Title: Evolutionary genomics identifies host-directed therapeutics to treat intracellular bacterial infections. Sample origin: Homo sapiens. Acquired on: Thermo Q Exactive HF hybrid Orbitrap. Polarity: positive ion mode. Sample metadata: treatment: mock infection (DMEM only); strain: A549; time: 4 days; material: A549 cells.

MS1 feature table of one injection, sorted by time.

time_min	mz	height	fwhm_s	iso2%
12.11	1118.9969	3.2e6	4	-
12.11	1008.9346	3.0e6	3	-
12.11	984.9342	9.0e5	8	-
12.11	1163.0661	7.3e5	4	-
12.12	1054.9719	3.9e6	5	-
12.12	647.6342	9.7e5	3	-
12.12	301.7876	8.9e5	2	-
12.12	1007.8962	8.7e5	3	-
12.13	1031.0117	5.0e6	3	-
12.13	1004.9969	2.7e6	3	27
12.13	1057.0333	2.4e6	3	-
12.13	991.9858	1.9e6	2	-
12.13	951.8707	1.6e6	3	31
12.13	929.8878	1.1e6	3	-
12.13	925.8558	8.3e5	3	-
12.13	1281.0529	4.2e6	3	48
12.13	894.8856	1.8e6	3	28
12.13	1365.1459	8.7e5	3	54
12.13	535.5090	8.3e5	4	-
12.14	1133.0593	1.6e6	3	-
12.14	1074.9752	1.6e6	5	-
12.14	1351.1307	9.7e5	2	68
12.15	1139.0670	2.0e6	4	-
12.15	1080.9827	1.4e6	5	-
12.15	526.4318	8.2e5	64	-
12.15	1083.0462	8.0e5	3	-
12.15	1119.0477	7.3e5	2	-
12.16	1127.0672	8.2e6	3	39
12.16	1113.0520	8.2e6	3	-
12.16	1107.0483	2.4e6	3	71
12.16	877.8053	2.3e6	16	-
12.16	1153.0833	2.3e6	5	-
12.16	301.7929	2.1e6	4	-
12.16	1010.9486	1.6e6	6	-
12.16	850.7860	1.3e6	19	-
12.16	329.0051	1.2e6	74	-
12.16	1027.9038	1.0e6	3	-
12.16	260.7383	8.8e5	3	-
12.16	538.5394	8.3e5	26	-
12.16	906.8453	7.8e5	12	-
12.16	822.7547	7.7e5	10	-
12.16	998.9472	8.5e6	5	-
12.16	1094.9998	7.0e6	4	-
12.16	960.9352	5.0e6	3	-
12.16	1021.9150	3.9e6	2	-
12.16	934.9183	3.2e6	3	21
12.16	520.5092	3.2e6	131	-
12.16	986.9523	2.6e6	3	-
12.16	254.2345	1.7e6	3	-
12.16	1093.0283	1.7e6	2	-
12.16	848.7701	1.2e6	17	-
12.16	254.2431	1.2e6	3	-
12.16	254.4853	1.2e6	3	-
12.16	482.4053	1.1e6	81	-
12.16	874.7853	1.0e6	16	-
12.16	254.4939	9.3e5	3	-
12.16	1439.2609	8.3e5	4	-
12.16	1179.0998	7.3e5	4	-
12.17	1061.0200	1.0e7	2	25
12.17	1075.0357	1.0e7	3	31
12.17	369.3516	1.0e7	2	-
12.17	548.5040	9.3e6	24	12
12.17	1543.4858	6.1e6	2	69
12.17	1121.0129	4.0e6	3	-
12.17	995.8981	2.5e6	2	-
12.17	902.8173	1.2e6	18	-
12.17	1062.9752	8.6e5	5	-
12.17	1570.5063	8.3e5	2	-
12.17	247.7309	8.3e5	3	-
12.17	806.7755	7.7e5	2	-
12.18	780.7596	2.7e6	2	23
12.18	664.4575	1.5e6	57	-
12.18	338.3417	1.2e6	36	-
12.18	475.4148	9.9e5	17	-
12.19	1056.9860	6.5e6	3	-
12.19	876.8016	3.5e6	19	-
12.19	1036.9634	2.3e6	5	-
12.19	1082.9986	2.0e6	3	-
12.19	1012.9652	1.8e6	4	-
12.19	878.8148	1.6e6	19	28
12.19	904.8314	1.5e6	16	-
12.19	1147.0254	1.2e6	4	-
12.19	418.2801	1.1e6	48	-
12.19	701.6808	9.9e5	3	-
12.20	1030.9701	9.2e6	3	30
12.20	1045.0281	6.3e6	2	-
12.20	1076.9935	3.5e6	4	-
12.20	1085.0627	2.0e6	3	-
12.20	1038.9773	1.7e6	4	-
12.20	563.5401	1.5e6	3	-
12.20	492.4052	1.1e6	39	-
12.20	1064.9914	9.6e5	5	-
12.20	957.9213	9.1e5	3	-
12.20	506.4209	8.9e5	50	-
12.20	664.5877	7.4e5	38	-
12.20	978.9540	7.4e5	2	-
12.20	1050.9774	1.0e7	6	-
12.20	1059.0452	7.3e6	3	-
12.20	1005.9597	4.1e6	2	-
12.20	1020.0154	3.2e6	2	-
